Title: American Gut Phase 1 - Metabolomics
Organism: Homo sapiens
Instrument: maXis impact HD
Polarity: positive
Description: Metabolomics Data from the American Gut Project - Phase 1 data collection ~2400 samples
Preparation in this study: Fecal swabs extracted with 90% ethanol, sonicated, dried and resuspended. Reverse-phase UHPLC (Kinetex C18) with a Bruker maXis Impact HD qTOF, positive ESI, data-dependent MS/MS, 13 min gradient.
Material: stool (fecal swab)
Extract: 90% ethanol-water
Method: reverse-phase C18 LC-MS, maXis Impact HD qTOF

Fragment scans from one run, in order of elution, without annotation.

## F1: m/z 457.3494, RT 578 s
123.1182;2
137.0052;2
145.0385;3
145.0782;4
187.0324;3
194.0791;3
201.9674;3
251.1203;3
281.9782;4
337.1413;3
409.7784;3
411.2613;2
416.2379;3
439.2960;2
440.3849;3
441.3771;2
454.3673;5
457.3439;100

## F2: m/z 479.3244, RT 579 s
98.9845;66
116.9921;12
124.9456;6
133.0885;4
165.0542;4
183.1717;4
228.2322;6
247.2567;5
267.1748;5
268.1748;4
292.2256;5
311.0942;4
311.1389;7
399.2608;5
435.3640;8
459.2820;7
477.2788;4
479.3238;100

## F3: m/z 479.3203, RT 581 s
98.9844;68
114.1332;5
133.0828;6
149.1350;6
225.1649;5
267.1744;5
283.2650;7
284.2674;5
285.1833;9
299.2550;5
308.1421;6
359.2144;6
435.3545;18
459.2791;5
476.2868;9
476.3445;4
477.2288;5
479.3192;100

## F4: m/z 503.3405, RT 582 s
121.0605;6
152.0732;9
165.1763;8
228.2016;7
257.2660;6
279.1712;6
343.1978;6
345.6883;6
374.6729;8
375.8251;9
443.3333;6
444.3947;9
456.9814;6
457.2982;12
459.2761;8
462.9992;11
482.1869;7
501.3806;100

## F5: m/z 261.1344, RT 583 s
123.0776;4
149.0104;4
219.0928;4
234.0735;4
253.9333;3
255.9761;4
259.2808;3
261.1305;100

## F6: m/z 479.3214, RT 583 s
85.1034;5
98.9845;69
145.0126;4
175.0889;5
175.1134;5
177.1152;4
246.1821;4
311.1474;4
312.1346;7
337.2038;4
415.2918;4
421.2395;5
435.2384;5
435.3651;4
476.2980;4
476.3567;5
477.2284;5
479.3224;100

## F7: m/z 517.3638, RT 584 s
133.0827;4
145.1015;5
180.9920;4
207.0479;5
227.1985;6
240.2309;4
296.1886;3
303.1935;5
351.0571;3
393.3476;4
412.2799;4
479.3331;5
480.3296;3
483.2592;4
492.3261;3
513.0001;4
514.8329;5
515.3532;100

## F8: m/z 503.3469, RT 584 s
121.0340;7
135.0860;7
188.1382;7
241.1033;12
243.0202;5
318.0875;7
330.2786;5
335.9677;6
349.1682;5
357.1926;6
426.1469;5
457.2676;12
500.2774;8
500.5761;5
501.3306;33
501.3799;100
501.4667;7
503.3491;42

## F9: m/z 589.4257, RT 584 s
121.0981;9
140.0688;8
157.1240;9
171.1378;14
199.1716;10
225.8134;11
227.1946;17
228.2025;8
255.2276;25
310.3131;9
421.2289;11
456.0254;8
575.5547;9
586.0455;11
587.3730;15
587.4186;31
587.5472;42
589.4271;100

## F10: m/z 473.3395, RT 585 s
89.0573;5
98.9819;36
144.0361;9
144.0712;6
189.1021;9
217.0908;6
261.1159;5
287.1375;5
304.1508;5
377.1911;4
401.1241;6
429.3102;5
435.3585;13
437.2354;4
459.2705;9
471.2488;5
471.3316;100
473.3445;85

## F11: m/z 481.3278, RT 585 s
87.0460;5
88.0776;5
100.9891;5
124.9380;10
185.8994;4
189.0385;5
197.0907;3
233.0703;8
239.0121;3
293.1889;4
297.1544;4
311.1432;5
346.2273;4
393.2803;4
427.2076;3
479.2513;3
479.3239;100
481.3317;25

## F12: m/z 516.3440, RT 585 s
136.9285;31
137.8842;23
149.0566;24
163.9600;27
254.2056;31
271.1568;23
277.0922;23
306.8207;20
407.3038;30
413.3250;24
457.3416;28
479.3309;100
492.5223;28
513.4105;39
514.1571;35
514.3914;29
514.4757;40
514.5302;21

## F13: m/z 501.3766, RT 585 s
87.0451;10
99.1225;7
203.1294;10
208.8919;8
227.2037;19
243.2284;8
255.2257;8
302.1917;9
375.1486;8
396.9712;9
456.4900;8
457.3421;24
458.2744;8
458.3419;19
458.3741;12
498.3527;8
499.3609;15
501.3726;100

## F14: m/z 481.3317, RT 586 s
98.9854;8
100.9887;6
124.0467;4
124.9338;6
251.0791;6
255.2359;8
257.1440;4
265.1609;4
278.1460;6
311.1246;4
315.7009;4
398.9642;5
419.0157;5
464.3926;5
473.8230;5
479.3242;100
479.5302;5
481.3316;10

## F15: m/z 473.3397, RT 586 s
98.9850;37
108.0884;4
199.1665;3
213.9770;3
217.0912;3
227.2135;5
244.1079;3
267.1750;7
338.7014;4
382.2654;4
382.9719;5
393.1927;3
419.1760;4
435.3683;7
471.2728;8
471.3270;54
471.3710;22
473.3428;100

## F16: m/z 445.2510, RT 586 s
125.0939;8
143.0097;9
243.9397;10
257.1140;14
286.1632;11
299.1632;11
319.2218;8
333.2377;6
348.1148;9
354.2318;7
387.1920;8
399.2323;12
399.2523;17
408.4960;11
415.2726;7
427.3442;8
440.3358;8
443.3322;100

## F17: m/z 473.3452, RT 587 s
80.9460;3
83.0857;6
97.0256;4
98.9808;17
123.0823;4
144.0726;5
175.0162;4
267.1768;13
283.2601;8
285.1831;4
428.7628;4
431.3657;3
435.3537;4
470.4258;4
471.1889;4
471.2552;6
471.3306;62
473.3439;100

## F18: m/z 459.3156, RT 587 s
103.0482;6
133.0827;6
145.0184;8
177.1098;7
256.2334;5
276.1598;7
277.0974;5
278.1055;6
283.2682;5
287.6851;10
290.9650;6
299.0590;7
420.1648;9
437.8189;15
453.1979;7
457.2763;38
457.3491;100
459.3209;56

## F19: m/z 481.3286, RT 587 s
89.0647;3
193.2003;4
196.0869;3
203.1290;5
207.0452;6
233.0720;4
246.9965;4
251.0806;4
277.7401;8
283.2592;7
311.1409;4
312.1393;4
337.2141;4
341.3564;4
365.1095;4
479.2806;5
479.3241;100
481.3315;19

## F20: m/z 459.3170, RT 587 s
148.0722;5
195.0756;9
227.2025;8
249.2599;4
251.0741;5
259.0806;8
290.9621;4
295.1077;5
315.1919;5
321.1214;7
339.1953;6
354.7107;5
415.2906;10
416.2343;3
439.0641;7
457.2780;24
457.3436;100
459.3196;32

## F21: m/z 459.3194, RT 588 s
153.0480;4
157.1062;5
159.1200;4
174.0719;4
227.2007;8
233.0657;4
251.0800;5
310.0208;4
321.1180;5
438.4216;4
439.2959;4
441.3449;5
442.3080;5
447.3159;4
456.3383;4
457.2824;16
457.3475;100
459.3202;32

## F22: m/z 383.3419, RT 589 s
87.0446;5
117.0928;2
171.0919;6
173.1032;3
174.1055;2
175.1352;2
187.1245;7
188.1248;3
197.0822;2
197.1086;2
203.1298;2
213.1405;3
232.9359;2
338.3461;4
363.7664;2
368.3108;6
381.2281;2
383.3447;100

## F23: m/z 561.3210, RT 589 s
97.1015;6
209.1196;6
218.1002;7
243.2139;7
256.2309;6
282.2893;6
310.3048;6
412.4686;8
418.2456;7
422.9811;9
443.3184;6
457.2736;7
473.2513;8
515.3232;15
519.2968;6
554.6517;6
559.3830;100
559.5021;14

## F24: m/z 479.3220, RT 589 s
98.9834;39
107.9698;5
123.0401;7
124.9364;13
161.0992;4
185.8865;4
228.2688;4
249.0463;6
264.9927;6
267.1763;5
347.1352;5
421.2318;5
435.3703;11
455.0353;5
476.2882;4
476.3323;15
477.4117;6
479.3253;100

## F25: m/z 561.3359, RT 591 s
124.0955;6
130.0616;5
137.1315;5
261.1718;5
279.2321;6
284.8158;5
286.9953;6
295.0483;5
353.2255;6
445.3212;5
478.6637;5
479.3452;7
515.3243;17
517.3376;6
557.9672;5
558.4543;5
559.3850;100
559.5213;16

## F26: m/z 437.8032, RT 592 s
85.1031;3
98.9844;100
100.9897;3
116.9941;16
267.1742;4
395.1817;2
409.1717;2
435.2181;2
437.8048;6

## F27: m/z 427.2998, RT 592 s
85.0968;14
90.9783;18
105.0708;11
135.0045;13
165.0880;33
167.0771;14
177.0879;18
191.1427;12
215.1430;13
239.1422;18
311.2985;19
374.3136;13
385.1801;14
391.1908;14
424.4944;13
425.0940;13
425.2899;13
427.3061;100

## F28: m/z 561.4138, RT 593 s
81.0319;7
109.1030;6
124.0856;7
137.0579;9
198.0036;6
211.1737;10
227.2013;8
279.2240;7
354.9821;6
479.3224;6
479.3542;7
499.3796;11
513.4097;11
515.3193;8
559.3832;100
559.4878;6
559.5143;11
559.8700;6

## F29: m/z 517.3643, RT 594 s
227.1311;7
249.1674;5
264.2723;17
300.0795;6
333.1748;9
375.2635;8
387.3967;6
453.9914;6
459.7935;6
470.3134;6
477.3261;6
479.3237;10
479.8138;6
480.3185;6
514.2778;6
514.4480;6
515.3579;100
515.3879;86

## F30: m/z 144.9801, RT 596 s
103.9559;3
121.9653;100
123.9637;6
131.9599;12
144.9806;35

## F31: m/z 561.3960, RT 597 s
79.0530;4
120.0877;4
124.0842;5
252.2701;4
264.2630;5
283.2933;5
315.1467;4
479.3279;4
491.3120;4
514.1171;4
515.3282;7
518.0420;4
546.5286;9
558.4611;5
559.2880;7
559.3851;84
559.5231;8
561.3984;100

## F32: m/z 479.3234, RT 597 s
98.9831;22
116.9954;6
124.9363;6
133.0801;4
142.9338;4
203.0574;4
207.1585;4
245.0033;4
311.1353;12
337.1606;6
357.2220;4
382.2140;6
435.3579;5
448.0744;5
453.1801;4
465.3652;4
466.3951;4
479.3260;100

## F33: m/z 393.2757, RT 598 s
80.9488;37
85.1020;29
105.9850;18
133.0849;19
197.9784;28
227.1816;26
233.0634;20
321.1184;19
325.1004;31
327.1018;20
331.0015;23
344.2107;26
355.2614;34
371.1960;19
377.3187;24
391.1915;33
391.3722;24
393.2757;100

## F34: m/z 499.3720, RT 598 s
87.0446;40
133.0178;18
203.1279;16
259.1210;18
284.2839;15
339.0549;16
395.7257;20
417.3998;18
457.2784;22
457.3407;55
458.3431;35
481.3369;16
496.4919;22
497.1401;19
497.1811;29
497.3472;16
497.4143;18
499.3705;100

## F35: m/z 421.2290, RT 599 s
119.0861;8
141.0936;7
146.9716;5
195.1226;4
216.9278;3
295.1786;4
296.0275;6
322.1669;7
323.1538;4
323.2381;3
336.9838;4
365.1135;6
380.9742;6
387.2311;5
403.1324;4
419.2348;7
419.2831;8
421.2303;100

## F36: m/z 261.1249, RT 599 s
144.0555;56
154.0190;47
189.0886;56
225.9118;100
243.1212;74
245.1552;59

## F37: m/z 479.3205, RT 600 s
80.9732;3
85.0987;3
98.9830;22
195.1815;3
221.1493;4
267.1735;6
310.8343;3
311.1272;3
339.1601;3
383.7375;4
394.4045;4
399.3139;3
411.1105;3
421.0608;3
435.2761;3
476.6602;5
477.2701;3
479.3202;100

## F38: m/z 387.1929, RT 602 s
93.0324;5
133.0833;4
191.0710;3
220.9335;3
226.2144;4
237.1426;3
265.1678;4
268.9973;3
281.0008;3
305.0839;5
313.2707;4
325.1429;4
341.1991;3
385.2569;43
385.2967;13
385.3575;13
387.1974;100

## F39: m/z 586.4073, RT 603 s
80.9511;20
133.0848;17
255.2436;19
284.2747;18
338.2378;17
357.1562;19
381.3063;23
395.9848;23
437.2253;17
518.3048;17
562.3672;16
567.4622;26
583.2618;17
583.4680;46
584.3580;21
584.4183;30
584.4921;20
586.4020;100

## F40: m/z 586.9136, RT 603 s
158.9643;41
226.1858;39
227.1618;34
235.1661;37
287.1745;38
299.3058;42
311.2931;46
312.3023;37
372.2521;45
462.1526;51
472.9347;41
527.3671;38
539.3524;52
545.2863;37
583.4708;49
583.9064;68
584.4033;100
584.5499;48

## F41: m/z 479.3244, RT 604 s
87.0423;3
124.9360;9
142.8216;5
142.9383;5
224.0485;4
253.1659;3
311.1318;4
348.2845;3
351.0349;3
351.1438;3
351.2825;3
351.3804;4
421.2491;3
435.3384;3
459.2843;6
477.2791;3
477.5210;5
479.3234;100

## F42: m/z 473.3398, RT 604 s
80.9480;7
98.9830;5
111.0770;3
135.9682;3
148.0954;3
200.9659;4
254.0651;3
267.0478;4
383.2758;3
386.9873;3
431.4104;3
435.3708;3
466.3058;3
470.3430;3
471.3318;91
473.3426;100

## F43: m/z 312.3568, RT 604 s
83.0878;100
140.8987;68
175.9955;62
187.1855;82
245.1114;79
265.1385;68
265.2662;53
269.2580;59
278.1153;82
310.3184;76

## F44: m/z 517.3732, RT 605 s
81.0674;3
117.0786;4
142.9490;3
147.0707;4
206.9262;5
216.9213;4
305.1317;4
311.2928;3
347.0333;4
417.3158;3
479.3202;11
479.6824;3
482.3401;3
507.3485;3
514.3680;3
515.3509;69
515.4568;4
517.3690;100

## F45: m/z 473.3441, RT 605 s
98.9842;3
217.1494;5
261.1331;6
276.8969;3
286.8210;4
297.2689;4
305.9303;5
307.9258;4
335.2082;6
343.2270;6
402.7826;3
436.4483;4
457.2760;3
459.2705;4
470.4435;3
471.2444;6
471.3307;57
473.3462;100

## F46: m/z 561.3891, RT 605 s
137.0842;4
201.0921;5
222.9790;5
223.1565;4
237.1077;3
281.3000;8
282.2785;14
310.3117;6
327.3376;4
479.3075;5
505.8315;4
515.3190;14
532.0931;4
544.5168;4
558.4417;6
559.3841;84
559.5195;21
561.3920;100

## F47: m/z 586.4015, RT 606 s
229.1406;93
319.2155;69
343.1626;60
371.2344;60
485.0113;62
506.9568;56
529.4176;60
556.5390;65
558.0082;84
567.4384;73
582.8719;96
583.0652;73
583.2781;82
583.3948;89
583.4614;80
584.2952;73
584.3997;82
584.4960;100

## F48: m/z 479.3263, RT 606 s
89.0600;4
98.9835;12
124.9398;4
133.0922;3
142.9496;4
258.7484;5
266.8734;3
267.1741;5
281.1302;4
284.2650;3
299.1784;3
310.1120;3
311.1356;5
394.2124;3
408.1417;4
421.2439;4
435.3615;5
479.3242;100

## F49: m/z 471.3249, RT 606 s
193.0495;5
204.9774;5
218.0486;5
226.0697;3
259.0641;6
283.2597;8
358.2988;5
419.2211;3
427.0859;4
451.3762;4
452.3517;6
453.3033;4
468.4184;4
468.4751;4
468.7481;4
468.7982;4
469.3158;4
471.3281;100

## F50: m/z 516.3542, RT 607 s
89.0637;100
126.9860;74
172.9924;57
184.2129;83
229.9398;55
251.0494;57
261.1253;62
357.1368;86
382.2552;57
398.9537;55
443.9261;57
444.8059;83
446.3225;55
447.2834;79
479.3267;100
480.3183;76
508.8656;69
513.3589;95

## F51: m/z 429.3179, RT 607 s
90.9768;4
95.0816;4
97.0826;3
165.0898;14
192.1001;4
203.1069;4
205.1130;3
205.1532;4
226.9494;9
261.1448;6
278.2808;3
311.2986;6
359.1362;3
371.1537;4
386.9975;7
427.1943;3
427.3016;79
429.3192;100

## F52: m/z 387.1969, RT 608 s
89.0561;3
133.0861;4
160.1104;4
216.9199;4
240.1001;3
255.2395;2
297.3438;2
341.1932;16
344.2178;3
357.2606;2
369.3073;3
371.2268;5
385.0464;2
385.2573;19
385.2873;33
385.3531;6
387.1975;100

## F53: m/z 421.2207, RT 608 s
87.0447;44
90.9744;26
146.9807;100
218.9824;29
223.1186;63
227.2014;48
229.1384;24
255.0619;27
261.1112;28
290.9772;30
297.1277;45
321.1451;60
322.1429;24
351.0096;27
354.4142;24
358.9853;29
405.3574;32
419.1448;28

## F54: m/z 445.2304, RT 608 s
106.9504;9
165.0896;7
175.0808;6
193.0913;6
221.0567;7
249.1300;6
289.2924;7
307.2883;8
311.2465;6
311.9390;11
357.1844;7
399.2425;19
401.0635;9
427.2425;7
431.3764;7
435.3724;10
443.1950;9
443.3298;100

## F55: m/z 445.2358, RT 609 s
107.9663;7
145.1261;3
203.1801;6
206.1088;4
206.8909;3
253.1592;3
265.8326;5
274.8861;4
275.0725;4
299.1505;10
317.0719;5
341.1891;3
369.2964;3
390.2063;4
399.2496;12
443.3021;39
443.3353;43
445.2416;100

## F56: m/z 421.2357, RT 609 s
90.9729;4
113.1321;4
127.1403;3
142.9372;3
146.9891;4
181.9511;4
191.0652;5
197.0781;4
203.0449;3
241.0089;3
271.9632;3
296.8055;5
321.1426;13
361.0083;3
375.2150;3
419.1816;4
419.2827;20
421.2338;100

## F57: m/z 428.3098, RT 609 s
90.9727;43
107.9622;22
134.0566;28
164.1228;27
165.0922;98
186.9606;23
190.9038;21
193.1232;25
205.1231;25
215.1890;22
304.9725;21
313.2767;23
324.3109;21
327.0204;27
371.3336;24
387.1675;30
395.2351;37
428.3088;100

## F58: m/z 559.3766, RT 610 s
85.1041;8
117.0914;5
126.0649;5
159.1171;6
318.9315;5
368.7003;5
374.2688;7
411.2689;7
429.2927;8
479.3635;5
539.4260;6
541.4871;5
543.9961;6
556.3624;11
556.4625;7
557.3853;13
557.4446;6
559.3819;100

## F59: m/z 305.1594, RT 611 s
80.9436;6
161.8812;8
191.9076;4
212.2358;10
217.1402;5
222.9627;3
232.1046;5
236.0643;6
237.0004;9
277.0346;4
284.2520;6
299.2548;4
303.1190;3
303.3044;3
305.1550;100

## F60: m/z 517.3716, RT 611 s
83.0852;3
165.0934;3
275.1288;3
320.2058;3
348.9710;3
352.8148;4
457.0707;3
476.9720;3
477.0865;5
479.3233;9
509.3411;5
509.8542;5
514.5358;5
515.0460;3
515.2655;5
515.3574;83
515.5073;5
517.3705;100

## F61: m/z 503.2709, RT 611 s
173.1151;9
190.0466;7
217.0981;8
254.8189;7
334.9718;8
336.9903;8
353.2339;8
370.3381;7
375.9825;11
389.1304;7
438.1938;8
441.3286;7
443.1492;7
449.0591;7
458.2787;7
500.3443;9
501.2169;9
501.3754;100

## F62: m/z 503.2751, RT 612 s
165.0884;4
271.0650;6
312.2954;3
319.1217;4
369.0101;5
399.2250;3
426.1365;3
437.1939;4
439.0166;4
454.3765;5
457.2722;11
467.3817;3
471.8504;4
483.3423;4
501.2909;8
501.3800;59
501.5299;5
503.2823;100

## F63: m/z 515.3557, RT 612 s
117.0887;4
119.0120;6
190.8984;4
243.1062;5
255.2270;5
277.1992;6
293.6864;9
353.1570;4
441.0770;7
457.3492;5
467.3207;4
495.4204;4
496.3971;6
512.3694;5
512.4557;5
513.3887;8
513.5148;6
515.3585;100

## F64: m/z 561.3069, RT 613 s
124.0843;5
128.0768;6
155.0695;7
165.0911;6
166.9481;6
228.2021;7
282.2749;7
310.3103;7
330.8354;8
331.0200;10
479.3268;6
480.3288;9
515.3128;12
536.3676;6
558.3564;8
559.3068;11
559.3847;100
559.5154;23

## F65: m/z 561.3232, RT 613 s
107.9654;3
128.9941;5
163.1464;5
203.1225;3
282.2804;3
298.3460;4
366.1555;4
457.2731;4
490.3452;4
497.1016;4
501.3581;4
515.3295;9
533.3971;5
559.1239;7
559.2352;4
559.3828;54
559.5244;11
561.3263;100

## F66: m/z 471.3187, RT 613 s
176.1073;51
177.1127;53
204.1215;44
219.0623;47
327.0487;40
335.9896;53
386.9789;36
434.1119;38
451.3379;47
468.2620;47
468.3194;42
468.3842;56
468.4429;44
468.4875;53
468.5430;60
469.2341;56
469.3089;62
469.3828;100

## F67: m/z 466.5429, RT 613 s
85.0985;9
89.0587;8
107.9687;5
153.8682;8
204.0314;6
204.1427;6
212.9818;6
239.1548;6
267.1471;9
329.0800;8
329.1730;5
338.8589;7
367.1917;9
417.2143;5
421.3360;9
452.3633;5
463.5034;6
466.5382;100

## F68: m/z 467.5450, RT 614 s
79.0547;14
85.0293;14
133.0804;14
135.0015;13
172.9812;17
190.8933;11
235.1243;14
239.1528;19
243.2879;13
247.0949;12
287.2003;14
298.9248;14
391.1863;17
407.2631;16
421.2734;12
421.3510;15
465.3026;11
467.5390;100

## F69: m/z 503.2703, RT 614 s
173.0761;7
234.2194;4
273.0023;7
278.9809;4
295.1202;4
341.1835;4
351.1686;4
365.1187;6
371.2397;5
411.2745;4
435.1735;4
437.2473;7
457.2779;14
479.8484;4
500.4121;6
500.9827;6
501.3755;100
501.5858;4

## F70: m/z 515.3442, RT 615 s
89.0634;25
166.0956;25
167.1508;36
178.1129;32
197.0918;33
273.2587;31
283.2830;39
398.4048;36
471.7937;28
479.3055;30
480.2772;26
495.4065;57
495.8346;29
512.4557;27
512.5060;63
513.3386;56
513.3963;100
513.5067;38

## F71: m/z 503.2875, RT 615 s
169.0760;4
177.9516;4
184.8952;5
197.2013;4
209.0158;4
210.1496;3
341.1957;4
395.7239;5
421.2320;4
435.3323;5
452.7486;4
456.0626;4
459.2158;4
482.9707;4
499.5903;4
501.3310;16
501.3752;41
503.2805;100

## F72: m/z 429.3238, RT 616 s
137.0633;8
147.0993;8
151.1447;6
161.0166;6
165.0896;13
167.0981;6
191.1019;7
216.1441;9
226.9507;5
303.1792;5
311.3010;12
312.2953;4
365.1032;4
389.2803;9
426.9958;6
427.1446;7
427.3050;77
429.3184;100

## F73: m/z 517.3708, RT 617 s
100.9450;5
137.1317;5
279.8937;6
313.3020;5
336.0950;6
359.2002;6
361.1578;7
450.2717;5
458.3074;4
469.3041;8
479.3331;12
495.3411;5
514.3976;9
514.4929;5
515.2564;11
515.3557;100
515.4796;6
517.3708;90

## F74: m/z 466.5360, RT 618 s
89.0560;5
126.0317;5
131.0605;6
134.0911;6
135.1190;4
219.7651;7
239.1488;6
287.9587;7
297.2931;4
320.9594;7
397.1540;6
407.2107;4
421.3507;5
439.1726;4
449.3415;5
451.3947;4
464.3062;10
466.5352;100
